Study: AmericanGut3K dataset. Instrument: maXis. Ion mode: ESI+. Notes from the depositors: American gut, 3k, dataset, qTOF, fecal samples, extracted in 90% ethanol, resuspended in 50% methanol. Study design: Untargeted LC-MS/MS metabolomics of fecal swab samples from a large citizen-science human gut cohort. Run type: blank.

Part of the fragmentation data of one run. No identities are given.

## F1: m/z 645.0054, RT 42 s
dominant (over 50%): m/z 645.0073
major (15 to 50%): m/z 201.0423,299.8327,304.8545,336.9681,339.2219,406.7272,413.3691,437.2126,458.7095,522.4609,558.0359,590.8011,597.1050

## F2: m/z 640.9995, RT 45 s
dominant (over 50%): m/z 428.7776,480.8636,499.8855,517.9984,602.0166
major (15 to 50%): m/z 125.0317,272.9313,297.8910,308.0557,312.9582,352.9305,371.9680,416.9136,419.9118,430.9117,465.6732,541.1152,577.7119,622.0507

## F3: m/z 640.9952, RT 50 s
dominant (over 50%): m/z 481.7733,602.0197,619.9821,631.7343
major (15 to 50%): m/z 203.9700,324.8539,393.9661,416.7388,443.1617,445.8334,520.0076,542.0197,567.9871,598.1008,599.9579,601.0425,602.1599,606.5215,619.1088,622.0248

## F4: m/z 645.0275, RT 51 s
dominant (over 50%): m/z 192.1055,414.8283,453.1475,522.8263,527.1531,530.5718,556.7950,578.0556,578.6798
major (15 to 50%): m/z 399.6924,432.7501,455.9635,568.7714,597.7510,610.6777,628.8910

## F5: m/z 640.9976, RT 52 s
dominant (over 50%): m/z 262.8036,319.1956,322.2867,453.0605,455.9966,473.9463,491.3375,499.8745,508.6737,602.0224
major (15 to 50%): m/z 187.9794,288.9811,356.2247,360.8274,382.9682,464.7293,477.7261,498.8148,538.0096

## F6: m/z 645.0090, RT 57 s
dominant (over 50%): m/z 557.7085,645.0128
major (15 to 50%): m/z 248.9153,285.7794,314.8323,378.7838,383.8532,390.7226,452.8129,477.0210,488.1395,505.7172,526.7900,578.1120,587.0719

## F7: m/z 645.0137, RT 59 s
dominant (over 50%): m/z 278.9208,345.3477,348.8715,359.2420,363.8015,388.6959,396.9689,409.8035,477.6946,480.7470,588.4260,593.6737,595.3099,622.0512,637.2301

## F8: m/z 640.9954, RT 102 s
dominant (over 50%): m/z 126.0603,224.9769,386.0211,388.8246,432.9757,495.2635,566.7283,602.0261
major (15 to 50%): m/z 170.9680,236.0407,386.8837,441.9660,485.1856,524.7585,542.7800,552.3408,597.6470

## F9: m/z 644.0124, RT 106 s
dominant (over 50%): m/z 644.0060
major (15 to 50%): m/z 602.0280
minor (4 to 15%): m/z 125.9894,168.0037,240.9000,279.8606,340.2868,376.8026,385.8067,433.9877,474.9315,508.2231,517.9843,521.4641,536.4119,542.0040,544.7813,565.9324,611.3896,617.9614,641.0021

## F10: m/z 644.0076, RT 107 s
dominant (over 50%): m/z 644.0151
minor (4 to 15%): m/z 139.0122,163.0253,238.8923,288.9379,310.9884,389.2580,538.0281,544.4622,547.3792,562.8881,565.4626,576.7047,578.7434,602.0184,626.0756,641.0078
trace (up to 4%): m/z 167.9435,505.7918,586.7755,600.2457,600.6934

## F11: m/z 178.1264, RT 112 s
dominant (over 50%): m/z 119.0492,120.0521
major (15 to 50%): m/z 91.0518,92.0571,134.0617,148.9844,149.0178,161.9768,172.9831
minor (4 to 15%): m/z 153.9537

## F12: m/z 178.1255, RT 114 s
dominant (over 50%): m/z 178.1220
minor (4 to 15%): m/z 97.0118,119.0467,125.9614,139.9606,150.1120,161.8906,172.9528
trace (up to 4%): m/z 112.9876,149.0101

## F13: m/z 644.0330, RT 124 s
dominant (over 50%): m/z 125.0619,341.7527,353.9600,378.6924,415.9999,420.3227,524.2521,530.7012,546.3483,602.0110,623.0680,626.3379,640.9922,642.0117
major (15 to 50%): m/z 192.8946,258.9778,371.9740,400.8599,413.9931,601.9573,608.0012,637.9595

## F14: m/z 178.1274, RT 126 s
dominant (over 50%): m/z 119.0480
major (15 to 50%): m/z 80.9894,84.9604,91.0532,91.1022,128.9517,130.9987,131.9405,138.9132,153.9386,155.9717,159.0090
minor (4 to 15%): m/z 110.9714,154.9419,167.0237

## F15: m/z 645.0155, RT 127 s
dominant (over 50%): m/z 528.6791,577.2079,582.8990,645.0242
major (15 to 50%): m/z 169.0529,288.9275,393.9736,444.7975,454.9399,456.7424,461.7954,533.5746,538.7632,553.2930,582.0240,622.9437,643.1844

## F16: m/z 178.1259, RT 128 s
dominant (over 50%): m/z 91.0532,112.9840,131.0021,172.9487
major (15 to 50%): m/z 119.0461,135.9240,158.9691

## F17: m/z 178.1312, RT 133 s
dominant (over 50%): m/z 119.0475
major (15 to 50%): m/z 91.0497,109.1007,132.0328,133.9597,140.9589,149.0082,154.9373

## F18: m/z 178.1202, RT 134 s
dominant (over 50%): m/z 178.1217
major (15 to 50%): m/z 119.0498
minor (4 to 15%): m/z 85.9613,91.0519,95.0846,137.0220,159.9461
trace (up to 4%): m/z 131.0041

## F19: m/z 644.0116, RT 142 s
dominant (over 50%): m/z 644.0122
major (15 to 50%): m/z 602.0232
minor (4 to 15%): m/z 180.8837,197.1200,238.9137,358.0172,385.8734,393.0955,414.9409,452.8495,461.0504,478.7649,537.8743,539.0779,557.1890,566.7882,573.8250,576.9780,582.0474,599.1617,619.9777,641.0200

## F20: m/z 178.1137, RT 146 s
dominant (over 50%): m/z 119.0481
major (15 to 50%): m/z 85.0068,128.9513,130.9999,167.0218
minor (4 to 15%): m/z 91.0527,120.0525,137.9620,174.9492

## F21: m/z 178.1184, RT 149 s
dominant (over 50%): m/z 178.1217
minor (4 to 15%): m/z 91.0490,97.9896,113.9633,119.0501,128.9538,131.0004,136.9293,167.0253

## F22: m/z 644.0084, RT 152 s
dominant (over 50%): m/z 644.0046
major (15 to 50%): m/z 602.0183,641.0044
minor (4 to 15%): m/z 183.1138,192.1687,195.9869,200.1354,203.0636,213.9459,243.9271,248.9146,395.8591,403.9014,445.6514,448.7821,484.8792,526.8632,637.9865,642.4946
trace (up to 4%): m/z 416.8714,455.9971,595.9537

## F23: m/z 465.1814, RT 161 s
dominant (over 50%): m/z 407.1871
major (15 to 50%): m/z 80.9445,237.8086,237.9413,255.0406,264.8738,272.8561,335.9381,341.2440,349.1761,352.3704,372.1731,389.9199,408.1382,427.0520,440.9370,462.2621

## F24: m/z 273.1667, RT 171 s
dominant (over 50%): m/z 273.1661
major (15 to 50%): m/z 219.0268,261.9522
minor (4 to 15%): m/z 121.0298,137.0272,162.9365,167.9188,168.9805,170.9813,175.0281,184.1337,199.0564,204.9337,209.9494,210.8249,243.0910,252.9158,271.0837

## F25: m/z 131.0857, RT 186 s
dominant (over 50%): m/z 131.0835
major (15 to 50%): m/z 91.0540,129.0726
minor (4 to 15%): m/z 78.9934,86.1005,90.9045,108.9080,113.9626,121.0397,129.0365

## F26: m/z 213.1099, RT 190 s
dominant (over 50%): m/z 213.1083
major (15 to 50%): m/z 125.9867
minor (4 to 15%): m/z 89.0575,102.9662,115.1237,149.9383,194.9115,194.9278

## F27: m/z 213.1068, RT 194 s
dominant (over 50%): m/z 213.1090
minor (4 to 15%): m/z 97.1073,100.9830,111.0750,147.9450,149.9382,167.0248,175.0320,187.0962,200.0514

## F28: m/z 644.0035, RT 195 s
dominant (over 50%): m/z 644.0089
minor (4 to 15%): m/z 228.0504,270.8424,298.9373,327.0347,390.8449,403.2099,418.0009,453.9338,487.9951,491.4527,501.1685,556.9401,567.0840,581.7943,591.0667,621.3380,622.0187,630.9926,641.0032,641.4904,642.0176

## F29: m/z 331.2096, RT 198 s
dominant (over 50%): m/z 331.2069
major (15 to 50%): m/z 329.1938
minor (4 to 15%): m/z 91.0567,149.1360,158.9580,195.1423,195.9905,227.2014,238.9101,275.1578,281.0723,288.0232,302.8441
trace (up to 4%): m/z 123.0822,131.0000,227.0366,273.0597

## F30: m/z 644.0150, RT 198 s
dominant (over 50%): m/z 644.0146
minor (4 to 15%): m/z 140.9127,194.8843,212.9153,243.0188,244.9946,249.9759,282.9992,293.3596,306.2395,311.1353,330.9844,336.8735,371.0028,455.9929,463.9337,514.8845,520.8417,522.6649,530.9783,603.8570,641.0078

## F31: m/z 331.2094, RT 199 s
dominant (over 50%): m/z 331.2089
major (15 to 50%): m/z 329.1903
minor (4 to 15%): m/z 224.1205,281.0851
trace (up to 4%): m/z 97.0194,130.9994,199.0932,207.0167,230.0482,270.8814,273.8043,274.2031,291.8778

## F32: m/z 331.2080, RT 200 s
dominant (over 50%): m/z 331.2068
minor (4 to 15%): m/z 298.7973,329.1927
trace (up to 4%): m/z 148.9771,176.9770,177.8855,204.8902,246.1017,263.0608,269.0775,281.0219,297.0109,315.1229,317.2664,321.0895,329.2510

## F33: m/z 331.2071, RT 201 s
dominant (over 50%): m/z 331.2099
minor (4 to 15%): m/z 122.0171,137.0045,151.1506,184.9563,226.0756,228.1228,253.8960,260.1537,261.9388,265.9958,303.9950,306.9857,326.8714,328.0042,329.1991
trace (up to 4%): m/z 176.9354,248.9744,297.2175

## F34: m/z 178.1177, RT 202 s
dominant (over 50%): m/z 91.0545,155.9757,161.0476,172.9262,172.9512,176.0821
major (15 to 50%): m/z 132.8904,154.9329

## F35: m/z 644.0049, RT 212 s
dominant (over 50%): m/z 644.0108
minor (4 to 15%): m/z 152.1041,186.9738,279.0983,302.9781,314.9942,321.0527,355.9803,403.1331,410.8880,418.1268,493.9629,494.7536,543.9749,554.4468,575.9311,577.8972,580.9053,598.0594,602.0115,603.7222,605.0293

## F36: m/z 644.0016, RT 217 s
dominant (over 50%): m/z 644.0071
major (15 to 50%): m/z 641.0142
minor (4 to 15%): m/z 192.9572,209.0722,283.0489,292.8751,339.2350,395.9676,454.2149,472.9969,484.0404,492.9156,498.9040,521.0970,537.7834,540.0029,560.0778,592.9324,616.9569,623.0302,640.9686,641.4818

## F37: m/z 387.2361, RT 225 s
dominant (over 50%): m/z 387.2350
major (15 to 50%): m/z 235.9650,241.8319,242.9363,274.9042,295.2632,363.1497,364.0082,365.9849
minor (4 to 15%): m/z 208.8703,325.8256,341.8643,353.9097,371.2235

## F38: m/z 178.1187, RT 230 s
dominant (over 50%): m/z 178.1221
major (15 to 50%): m/z 119.0476
minor (4 to 15%): m/z 91.0487,98.9730,115.9575,154.9507,155.9741,172.9512

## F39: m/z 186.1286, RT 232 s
dominant (over 50%): m/z 163.1147
major (15 to 50%): m/z 127.0921,145.1056,186.1276
minor (4 to 15%): m/z 75.0264,77.0035,89.0402,99.0621,114.9683,123.0846,124.9878,139.0495,139.9913,145.0854,162.9702,163.9396,181.1230

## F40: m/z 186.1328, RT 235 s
dominant (over 50%): m/z 163.1137
major (15 to 50%): m/z 93.0347,127.0914,145.1033,181.1281
minor (4 to 15%): m/z 103.9342,107.0539,117.9780,128.9512,136.9209,146.9632,164.1181,166.9880,181.9548

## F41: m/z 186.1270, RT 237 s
dominant (over 50%): m/z 127.0942,163.1139,181.1251
major (15 to 50%): m/z 99.0622,145.1037,164.1154,186.1310
minor (4 to 15%): m/z 93.0375,107.0544,115.0278,116.9590,117.9818,119.8658,120.0454,121.0690,128.9506,137.9370,146.1062,162.0104,165.1195,180.0253

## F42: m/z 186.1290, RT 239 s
dominant (over 50%): m/z 163.1142
major (15 to 50%): m/z 127.0933,145.1052,164.1154,186.1290
minor (4 to 15%): m/z 75.0224,77.0050,89.0418,99.0634,114.9723,123.1181,126.9644,129.1566,135.0869,143.0171,144.9993,161.9796,163.0727,179.9807,181.1263,181.9524
trace (up to 4%): m/z 89.9386

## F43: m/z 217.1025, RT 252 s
dominant (over 50%): m/z 217.1050
minor (4 to 15%): m/z 97.9877,106.0254,120.9856,133.9241,136.9296,174.8912,174.9566,179.0081,195.9641,207.9582

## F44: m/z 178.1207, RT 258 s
dominant (over 50%): m/z 178.1223
major (15 to 50%): m/z 119.0469
minor (4 to 15%): m/z 91.0553,131.0010,145.0643,158.0784

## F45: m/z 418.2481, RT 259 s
dominant (over 50%): m/z 418.2483
major (15 to 50%): m/z 118.9177,154.9389,215.0609,254.9035,279.0850,291.0125,292.9104,331.1613,335.1379,348.9687,371.2463,377.4174,405.9311,416.2735

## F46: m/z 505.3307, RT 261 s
dominant (over 50%): m/z 505.3350
minor (4 to 15%): m/z 179.9366,182.0810,246.9498,259.0171,328.9236,358.9225,367.2443,395.1433,419.8164,419.9764,439.0040,442.1860,453.0839,466.9691,503.2964
trace (up to 4%): m/z 216.8886,353.0648,360.8918,385.9865,454.9803,471.1601

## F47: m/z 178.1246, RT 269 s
dominant (over 50%): m/z 178.1242
minor (4 to 15%): m/z 119.0477,125.9698,135.9273,158.9612,161.8885

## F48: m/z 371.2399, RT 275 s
dominant (over 50%): m/z 371.2415
major (15 to 50%): m/z 156.9991,338.9963,348.0139,348.9994
minor (4 to 15%): m/z 117.0872,131.0042,161.9378,173.0603,180.9833,197.1579,208.9248,234.9792,242.1482,292.8427,307.8377,313.9460,316.7632,356.0724,359.2601,364.1692,369.2925

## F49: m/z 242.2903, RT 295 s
dominant (over 50%): m/z 160.9421,235.1593

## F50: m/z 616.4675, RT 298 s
dominant (over 50%): m/z 245.9386,393.9695,540.0075
major (15 to 50%): m/z 210.9188,228.9102,229.9192,243.9397,247.9319,248.9149,249.9320,254.9246,270.9232,287.9458,289.9420,309.9581,329.9536,351.9558,352.9508,475.9922,478.0070,599.4309,616.4708

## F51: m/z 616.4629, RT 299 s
dominant (over 50%): m/z 117.0880,245.9381,246.9169,351.9603,616.4559
major (15 to 50%): m/z 164.9552,188.9535,212.9134,225.9307,227.9245,229.9213,232.9217,243.9389,247.9324,288.9301,309.9510,329.9495,352.9518,413.9786,475.9886,477.9886,540.0044

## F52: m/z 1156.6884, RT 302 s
dominant (over 50%): m/z 1156.6824
major (15 to 50%): m/z 212.1678,425.2396,538.3271,556.3337,669.4277,945.5317
minor (4 to 15%): m/z 184.1697,214.0800,299.1763,338.2155,356.2154,428.2112,443.2519,444.2597,458.2659,470.2585,488.2600,497.2866,601.3496,714.4366,1138.6721

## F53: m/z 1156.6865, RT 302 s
dominant (over 50%): m/z 1156.6852
major (15 to 50%): m/z 212.1620,338.2060,488.2732,538.3232,601.3695,669.4160,858.4932
minor (4 to 15%): m/z 214.0836,232.0983,328.2184,425.2521,443.2496,539.3187,541.2952,671.4299,801.4603,945.5187,945.5612,946.5119,1138.6802,1138.7523

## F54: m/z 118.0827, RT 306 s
dominant (over 50%): m/z 118.0842
major (15 to 50%): m/z 117.0706
minor (4 to 15%): m/z 117.9639

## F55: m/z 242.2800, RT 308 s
dominant (over 50%): m/z 242.2814
minor (4 to 15%): m/z 83.0489,85.0997,179.0534

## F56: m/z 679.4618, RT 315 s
dominant (over 50%): m/z 679.4644
trace (up to 4%): m/z 83.0502,115.9528,145.0220,175.0539,178.2046,303.0171,308.9489,327.2087,352.1751,381.2051,389.2414,409.3051,427.9148,538.5085,571.0609,586.9556,593.1616,625.6223,663.0706,676.5010,677.1150

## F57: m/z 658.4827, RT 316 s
dominant (over 50%): m/z 117.0906,175.1338
major (15 to 50%): m/z 233.1759,291.2146,292.2164
minor (4 to 15%): m/z 115.0737,173.1148,176.1348,227.1173,309.2321,319.1922,349.2510,397.8831,408.3070,417.7270,454.1814,461.0034,462.9924,523.3937,558.0155,560.9771,658.4865

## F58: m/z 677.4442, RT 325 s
dominant (over 50%): m/z 677.4385
minor (4 to 15%): m/z 124.9884,135.9012,190.0596,217.1365,256.1633,284.2942,372.1555,407.1151,483.1459,523.0081,582.5052,592.3743,599.0170,599.9871,615.8030,621.1927,622.1756,651.0452,658.9905,674.2844,675.2618

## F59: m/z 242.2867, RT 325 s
dominant (over 50%): m/z 242.2838
minor (4 to 15%): m/z 85.0997,141.0849,202.2142,204.8910
trace (up to 4%): m/z 133.9747,162.0077

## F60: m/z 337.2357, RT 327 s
dominant (over 50%): m/z 337.2323
minor (4 to 15%): m/z 81.0675,95.0838,99.0800,116.0669,191.1418,255.0069,257.8539,274.1970,295.0050,319.1879,321.1039,335.1604

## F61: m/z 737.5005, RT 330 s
dominant (over 50%): m/z 737.5062
minor (4 to 15%): m/z 85.0632,115.9565,149.0153,233.1794,363.2312,383.2412,412.2269,421.1311,507.1340,696.6950,716.9577,717.9088,734.5508
trace (up to 4%): m/z 195.0002,313.1908,494.7064,517.0511,551.3495,628.0081,694.2124,728.9688

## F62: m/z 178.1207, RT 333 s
dominant (over 50%): m/z 178.1237
major (15 to 50%): m/z 119.0505
minor (4 to 15%): m/z 91.0528,121.0953,172.9473

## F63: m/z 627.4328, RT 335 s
dominant (over 50%): m/z 624.0353
major (15 to 50%): m/z 289.9408,625.2411
minor (4 to 15%): m/z 87.0357,126.8618,148.0050,192.8858,202.9930,228.8679,244.9217,247.9486,269.9445,295.2379,352.9777,394.9842,455.2893,459.0161,459.7229,479.9995,572.4839,623.0206,625.0378
